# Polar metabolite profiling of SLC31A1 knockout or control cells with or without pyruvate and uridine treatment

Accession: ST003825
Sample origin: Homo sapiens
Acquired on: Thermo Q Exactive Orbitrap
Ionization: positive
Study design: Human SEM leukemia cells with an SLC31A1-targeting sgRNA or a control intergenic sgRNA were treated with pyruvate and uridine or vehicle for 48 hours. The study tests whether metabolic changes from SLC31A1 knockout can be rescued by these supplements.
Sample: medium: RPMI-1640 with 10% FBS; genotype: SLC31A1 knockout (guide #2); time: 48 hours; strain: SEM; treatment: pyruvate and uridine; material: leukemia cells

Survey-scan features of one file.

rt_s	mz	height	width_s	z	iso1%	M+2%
55	171.149	7.2e5	32	-	-	-
89	838.550	7.6e5	11	1	49	-
89	812.538	5.9e5	9	1	45	-
89	840.565	5.5e5	11	1	47	21
91	904.585	3.6e6	9	1	52	22
91	790.554	2.0e6	9	1	46	54
91	902.388	9.8e5	7	1	61	16
91	627.530	9.3e5	9	1	47	17
91	902.570	9.2e5	9	1	50	-
91	918.367	9.0e5	7	1	52	20
91	836.535	7.1e5	9	1	56	-
91	887.557	6.1e5	9	1	55	24
91	788.538	5.8e5	9	1	46	-
91	762.521	5.7e5	9	1	38	60
91	885.360	5.1e5	7	1	48	-
92	391.283	4.0e6	10	1	27	-
92	750.533	1.4e6	12	1	47	-
92	84.508	1.2e6	4	-	-	-
92	90.065	6.5e5	6	-	-	-
92	538.520	6.2e5	7	1	49	-
92	663.451	5.7e5	9	1	35	-
92	680.473	5.5e5	9	1	48	-
94	808.579	1.7e7	13	1	54	-
94	834.596	6.1e6	12	1	46	-
94	768.545	5.5e6	30	1	47	21
94	832.580	5.2e6	10	1	52	-
94	836.605	4.7e6	15	1	51	-
94	806.563	4.7e6	10	1	53	-
94	766.529	2.8e6	10	1	54	-
94	752.550	2.4e6	37	1	44	15
94	724.522	2.2e6	10	1	50	16
94	792.583	1.7e6	13	1	47	-
94	766.566	1.7e6	16	1	58	-
94	858.591	1.4e6	9	1	50	-
94	856.576	1.4e6	9	1	53	-
94	474.008	1.2e6	10	1	21	13
94	149.023	1.2e6	15	-	-	-
94	860.607	1.1e6	10	1	44	-
94	830.564	1.0e6	10	1	53	-
94	794.562	9.9e5	13	1	55	-
94	854.560	9.1e5	9	1	60	-
94	89.842	8.5e5	13	-	-	-
94	442.036	7.7e5	7	-	-	-
94	740.519	7.6e5	12	1	45	-
94	700.566	6.8e5	10	-	-	-
94	804.548	6.2e5	9	1	44	-
94	754.528	5.8e5	13	1	46	-
95	786.593	2.8e7	27	1	47	-
95	810.594	1.9e7	19	1	52	25
95	758.561	1.4e7	18	1	50	-
95	782.562	1.2e7	15	1	51	-
95	784.577	8.4e6	16	1	46	-
95	794.599	3.7e6	18	1	51	-
95	768.582	3.0e6	19	1	54	28
95	796.614	2.8e6	31	1	47	16
95	730.534	2.6e6	16	1	45	-
95	772.577	2.2e6	22	1	50	-
95	744.550	2.1e6	27	1	48	-
95	780.546	1.7e6	13	1	56	-
95	756.545	1.5e6	15	1	52	-
95	87.399	1.4e6	7	1	5	-
95	704.519	1.2e6	16	1	43	-
95	796.577	9.7e5	24	1	58	-
95	820.616	8.1e5	18	1	51	-
95	399.249	7.1e5	15	1	23	-
95	312.325	6.7e5	10	1	21	-
95	84.284	6.6e5	16	-	-	-
95	87.510	6.4e5	27	-	-	-
95	798.592	5.9e5	18	1	50	-
95	86.951	5.9e5	13	-	-	-
95	818.600	5.2e5	10	1	62	-
96	393.285	1.9e7	10	1	21	3
96	732.549	1.8e7	19	1	44	21
96	376.258	9.6e6	10	1	24	3
96	434.311	4.0e6	10	1	22	4
96	706.532	3.7e6	18	1	41	11
96	746.565	3.1e6	40	1	53	13
96	163.075	2.7e6	13	1	11	-
96	774.592	1.6e6	35	1	52	-
96	744.586	1.2e6	30	-	-	-
96	343.152	1.1e6	10	1	18	-
96	84.620	9.4e5	32	-	-	-
96	81.394	9.1e5	19	-	-	-
96	360.179	7.8e5	12	1	23	-
96	352.159	7.5e5	9	1	13	-
96	118.065	5.9e5	12	-	-	-
96	800.609	5.9e5	40	1	51	-
98	760.576	4.2e7	31	1	46	13
98	149.060	1.2e7	12	1	11	-
98	315.122	3.9e6	12	1	19	-
98	332.148	3.7e6	10	1	21	-
98	718.569	2.1e6	27	1	46	-
98	84.508	2.0e6	30	-	-	-
98	311.185	2.0e6	9	1	18	-
98	718.533	9.2e5	28	1	40	-
98	716.553	8.4e5	22	1	42	-
98	772.613	6.7e5	50	-	-	-
98	171.138	5.8e5	38	-	-	-
98	822.631	4.8e5	35	1	57	-
98	105.033	4.6e5	13	-	-	-
102	703.569	1.0e7	24	1	41	11
102	746.602	2.4e6	50	1	46	-
102	735.568	1.4e6	34	1	29	-
102	701.551	1.2e6	13	1	39	-
102	184.073	8.1e5	30	-	-	-
102	745.590	6.2e5	30	-	-	-
102	720.583	5.2e5	53	1	54	-
102	675.536	5.1e5	13	1	39	-
104	814.625	1.5e6	53	1	50	-
104	862.618	7.8e5	31	1	48	-
104	83.061	7.3e5	10	-	-	-
104	78.174	4.8e5	22	-	-	-
104	309.226	4.7e5	13	1	22	-
107	788.608	1.2e7	56	-	-	-
107	524.371	1.6e6	12	1	33	7
107	87.623	4.8e5	19	-	-	-
108	251.185	8.5e5	33	-	-	-
108	496.339	7.6e5	13	1	27	-
116	87.623	4.9e5	7	-	-	-
117	789.612	5.6e6	58	1	26	6
120	228.196	2.7e6	50	-	-	-
120	264.078	1.0e6	21	1	16	35
122	335.105	5.4e6	36	1	16	5
122	160.043	3.9e6	25	1	6	5
122	176.071	2.1e6	27	1	10	-
128	226.180	3.5e6	27	1	13	-
128	459.067	2.3e6	19	1	21	8
128	244.190	2.2e6	24	1	15	-
132	212.164	5.4e5	16	-	-	-
135	249.134	3.0e6	21	1	12	-
135	184.060	9.6e5	19	-	-	-
135	222.032	5.3e5	21	-	-	-
136	813.678	8.7e5	43	1	40	18
136	445.051	6.5e5	12	1	22	-
136	774.629	5.6e5	48	-	-	-
138	238.082	3.8e6	22	1	10	-
138	192.159	2.8e6	22	1	11	-
138	348.064	2.7e6	42	1	17	-
138	404.074	1.5e6	13	-	-	-
138	325.102	1.1e6	33	1	19	-
139	239.066	1.2e7	16	1	10	1
145	195.123	3.2e6	36	1	8	-
147	167.081	3.9e7	30	1	9	-
147	199.097	6.9e5	33	1	12	-
147	114.091	6.2e5	33	-	-	-
148	121.076	2.2e6	18	1	8	-
148	214.107	7.6e5	30	1	13	-
148	216.123	7.5e5	36	1	13	-
150	431.035	5.8e5	34	1	23	-
150	169.133	5.5e5	28	-	-	-
151	169.097	2.4e6	37	-	-	-
151	138.091	9.6e5	28	1	9	-
154	366.074	4.9e6	27	1	15	4
154	151.096	1.7e6	31	-	-	-
154	323.086	1.1e6	27	1	13	-
154	279.097	6.9e5	52	1	18	-
154	351.081	6.5e5	27	1	17	-
154	347.079	5.8e5	31	1	15	-
154	168.123	5.4e5	30	-	-	-
162	251.102	5.1e5	37	1	15	-
163	124.063	1.6e6	39	-	-	-
163	417.020	1.0e6	31	1	21	10
165	183.076	3.3e6	12	1	8	-
165	201.087	1.7e6	10	1	9	-
166	166.097	5.9e7	21	-	-	-
166	149.071	7.7e6	43	1	12	-
166	190.098	4.7e6	37	1	11	-
166	144.982	1.0e6	39	-	-	-
166	162.103	5.0e5	25	-	-	-
168	102.055	3.5e6	27	1	4	-
168	256.093	2.9e6	27	1	10	-
169	155.082	3.0e6	25	1	8	-
169	200.055	8.4e5	24	-	-	-
169	304.299	5.0e5	36	1	25	-
171	123.055	2.0e6	16	1	6	-
172	168.065	4.7e5	53	-	-	-
177	141.066	5.0e5	27	-	-	-
178	313.102	1.0e6	19	1	15	-
178	297.107	6.4e5	52	1	18	-
181	156.065	9.5e5	62	-	-	-
181	166.092	4.7e5	34	-	-	-
184	166.097	6.4e7	9	1	9	-
184	594.040	2.1e6	16	1	24	15
184	125.071	9.5e5	53	-	-	-
186	466.906	1.4e6	21	1	19	20
186	167.094	6.6e5	38	-	-	-
189	137.071	1.8e6	22	1	7	-
189	878.871	1.0e6	16	1	36	36
190	873.915	1.6e6	15	1	37	32
190	139.087	1.4e6	16	1	8	-
192	289.091	5.1e6	19	1	14	2
192	127.039	4.3e6	18	1	8	-
192	450.932	3.6e6	19	1	16	12
193	185.092	7.8e7	23	1	9	-
193	101.071	4.2e6	19	1	4	-
193	290.087	1.1e6	21	1	12	-
193	186.076	7.4e5	63	-	-	-
195	186.089	5.1e5	25	-	-	-
197	167.081	1.2e7	21	-	-	-
197	170.081	2.2e6	19	1	8	-
197	185.084	5.4e5	21	-	-	-
200	359.107	1.8e6	22	1	17	-
200	195.076	1.2e6	47	1	12	-
203	113.071	9.9e5	18	-	-	-
209	446.980	5.6e6	62	-	-	-
209	127.087	2.0e6	29	1	7	-
209	232.154	1.7e6	25	-	-	-
209	477.949	1.6e6	56	-	-	-
209	410.939	6.3e5	62	-	-	-
215	448.975	6.4e5	62	-	-	-
217	213.087	2.7e6	66	-	-	-
221	232.081	9.9e5	26	1	11	-
221	230.066	4.8e5	37	1	12	-
222	445.977	3.1e7	63	-	-	-
222	447.972	4.0e6	62	-	-	-
222	172.060	2.4e6	25	1	7	-
228	180.087	3.8e6	40	1	7	-
230	343.112	4.9e6	32	1	16	-
234	841.941	6.6e5	38	1	38	28
236	257.077	4.0e7	68	1	11	1
236	74.060	5.6e5	16	-	-	-
239	130.050	1.3e6	19	1	6	-
243	143.081	2.2e6	25	1	6	-
243	157.097	4.6e5	29	-	-	-
244	136.062	1.7e6	24	1	6	-
246	148.060	6.4e5	7	-	-	-
253	289.055	5.2e6	25	1	13	2
256	114.066	1.1e6	21	1	5	-
258	117.085	5.4e5	21	-	-	-
258	89.997	5.0e5	43	-	-	-
270	148.060	3.2e6	62	-	-	-
273	120.081	8.9e5	9	-	-	-
277	89.996	6.0e5	10	-	-	-
277	413.993	5.0e5	22	-	-	-
287	176.113	7.3e6	28	-	-	-
287	166.086	6.4e6	27	1	9	-
287	120.081	2.3e6	24	1	8	-
287	201.087	1.2e6	47	1	10	-
287	88.076	4.8e5	7	-	-	-
289	129.105	3.9e6	25	-	-	-
289	175.110	6.1e5	24	-	-	-
293	202.071	8.4e5	27	1	8	-
298	130.159	6.4e5	18	1	11	-
301	220.118	3.2e6	92	1	10	1
301	89.997	6.1e5	24	-	-	-
303	173.092	2.1e6	43	-	-	-
303	129.105	2.1e6	30	-	-	-
311	414.004	4.7e7	75	1	17	8
311	809.973	1.3e7	49	1	36	24
311	89.997	6.3e5	16	-	-	-
311	378.967	6.0e5	69	1	18	10
317	415.097	1.3e6	19	1	18	-
317	353.115	1.1e6	21	1	19	5
318	431.091	1.9e6	19	1	19	3
318	92.110	6.9e5	9	-	-	-
318	438.059	4.7e5	21	-	-	-
320	166.086	2.2e6	7	-	-	-
321	148.060	2.4e6	27	-	-	-
321	192.087	1.5e6	37	1	8	-
321	144.982	5.7e5	90	-	-	-
323	301.048	3.1e6	25	1	12	5
323	86.096	2.4e6	22	-	-	-
326	155.081	6.7e5	40	-	-	-
329	102.055	9.5e5	13	-	-	-
333	204.123	3.8e6	25	1	9	-
335	263.076	1.8e6	44	1	12	2
335	245.065	7.8e5	43	1	16	-
343	102.055	6.0e6	9	-	-	-
345	118.086	2.2e7	22	1	6	-
345	231.097	2.7e6	47	-	-	-
345	283.038	6.9e5	62	-	-	-
346	86.096	4.0e6	10	1	6	-
348	132.102	1.6e7	46	1	7	1
348	139.119	9.7e6	44	-	-	-
348	92.110	1.8e6	25	-	-	-
349	102.055	1.1e7	6	-	-	-
352	143.082	9.3e5	13	-	-	-
358	138.049	1.4e6	7	-	-	-
360	548.011	7.2e5	21	1	25	20
360	90.055	4.8e5	35	-	-	-
361	121.069	9.8e5	34	-	-	-
361	138.076	5.9e5	31	-	-	-
362	102.055	2.4e7	10	1	4	1
364	203.103	1.1e7	31	1	9	18
364	188.071	2.6e6	22	1	13	-
364	143.081	1.4e6	18	-	-	-
367	185.092	1.4e7	43	1	8	-
367	233.077	1.2e6	6	-	-	-
367	247.092	1.1e6	6	-	-	-
367	249.108	8.3e5	6	1	13	-
367	293.098	4.8e5	9	-	-	-
368	516.037	4.8e5	41	-	-	-
370	156.072	7.9e6	24	-	-	-
370	150.058	4.6e6	22	1	7	7
370	138.049	2.7e6	18	-	-	-
370	133.032	2.0e6	25	1	5	5
370	119.082	8.6e5	50	-	-	-
373	184.108	1.7e6	52	1	10	-
374	159.076	6.4e5	25	-	-	-
376	141.066	7.5e5	19	1	6	-
377	102.055	2.1e7	21	-	-	-
377	810.976	5.0e5	16	-	-	-
393	418.960	1.1e6	80	1	16	8
395	814.929	1.3e6	86	1	36	25
396	134.081	1.7e6	19	1	5	-
404	202.119	1.0e6	33	1	9	-
404	158.154	9.8e5	21	1	9	-
405	166.097	1.2e6	16	1	8	-
407	120.066	3.3e7	28	1	0	1
407	121.069	1.6e6	24	1	13	-
407	203.139	1.0e6	19	1	11	-
407	84.044	8.0e5	33	1	4	-
407	247.109	5.7e5	13	1	11	-
407	103.039	4.8e5	22	-	-	-
413	219.097	7.8e5	12	-	-	-
414	222.097	5.4e6	31	1	9	2
414	165.051	8.9e5	33	1	5	15
416	245.076	1.1e6	15	1	11	-
417	116.071	3.5e7	4	-	-	-
417	257.077	1.1e7	18	1	12	1
417	167.081	2.3e6	22	-	-	-
417	358.123	8.9e5	15	1	16	-
417	157.061	8.6e5	13	-	-	-
417	139.050	8.4e5	15	-	-	-
417	230.186	8.3e5	13	1	12	-
417	124.063	7.7e5	16	-	-	-
417	130.050	6.9e5	16	-	-	-
417	273.072	6.5e5	16	-	-	-
419	275.087	7.7e6	25	1	10	2
419	118.086	4.0e6	15	1	5	-
419	124.100	2.3e6	15	-	-	-
419	170.092	2.1e6	21	1	8	-
419	303.081	1.6e6	34	1	12	10
419	276.071	1.1e6	19	1	12	20
419	387.102	6.8e5	21	-	-	-
419	77.091	5.7e5	13	-	-	-
419	274.080	4.6e5	10	-	-	-
423	202.071	1.2e6	33	-	-	-
423	124.087	5.0e5	82	-	-	-
425	116.071	1.1e8	19	1	6	-
425	171.149	8.6e5	691	-	-	-
425	184.060	7.8e5	30	1	10	-
425	115.039	5.7e5	6	-	-	-
425	75.075	5.2e5	21	-	-	-
426	122.084	1.2e7	21	-	-	-
426	70.065	2.9e6	19	-	-	-
426	83.060	1.4e6	264	-	-	-
426	384.152	7.0e5	19	1	12	-
428	116.075	7.1e5	18	1	13	72
429	378.138	7.2e6	19	1	18	3
429	116.066	7.3e5	22	-	-	-
429	116.067	5.5e5	15	-	-	-
429	390.119	4.6e5	28	1	19	-
431	120.065	1.4e7	12	-	-	-
431	245.065	9.7e6	22	1	11	1
431	115.039	8.4e5	19	-	-	-
431	197.044	4.9e5	24	-	-	-
432	263.076	3.2e7	24	1	11	2
432	221.113	2.7e6	57	1	10	-
432	145.099	6.1e5	4	-	-	-
435	130.067	6.1e5	7	-	-	-
435	227.055	5.0e5	25	-	-	-
437	285.058	1.0e6	30	1	13	-
438	182.081	7.4e6	16	1	10	-
438	192.108	7.4e6	16	-	-	-
438	136.076	2.4e6	16	1	8	-
438	165.055	1.9e6	16	1	10	-
438	174.085	1.7e6	18	-	-	-
438	145.100	1.6e6	15	-	-	-
438	382.133	1.2e6	49	1	21	-
438	444.149	6.9e5	13	1	14	-
438	230.066	6.9e5	42	-	-	-
438	123.044	6.2e5	15	-	-	-
439	256.093	2.7e7	19	1	11	1
439	212.103	2.7e6	18	1	9	-
439	262.092	1.9e6	22	1	13	-
439	454.176	5.7e5	13	1	12	-
442	189.087	2.4e6	16	1	7	-
442	171.076	1.1e6	18	1	9	-
442	150.076	5.5e5	24	-	-	-
442	225.072	4.9e5	46	-	-	-
444	120.065	1.2e7	15	-	-	-
445	206.102	5.6e5	16	1	9	-
454	234.097	4.9e5	104	1	12	-
456	120.066	1.3e7	14	-	-	-
456	162.112	6.7e6	17	1	8	-
456	156.029	9.7e5	14	1	9	-
457	274.103	3.2e6	49	1	11	-
457	230.113	5.9e5	19	-	-	-
459	201.087	9.6e5	14	1	8	-
460	146.118	2.8e6	16	1	7	-
460	351.042	4.8e5	12	-	-	-
462	329.061	9.8e5	13	1	13	-
463	375.091	7.7e5	63	1	20	-
463	229.082	6.9e5	37	1	11	-
471	175.108	1.8e6	13	1	8	-
471	137.035	7.0e5	12	-	-	-
472	203.066	5.6e6	15	1	8	-
472	185.056	2.1e6	10	1	7	-
472	252.108	8.6e5	49	-	-	-
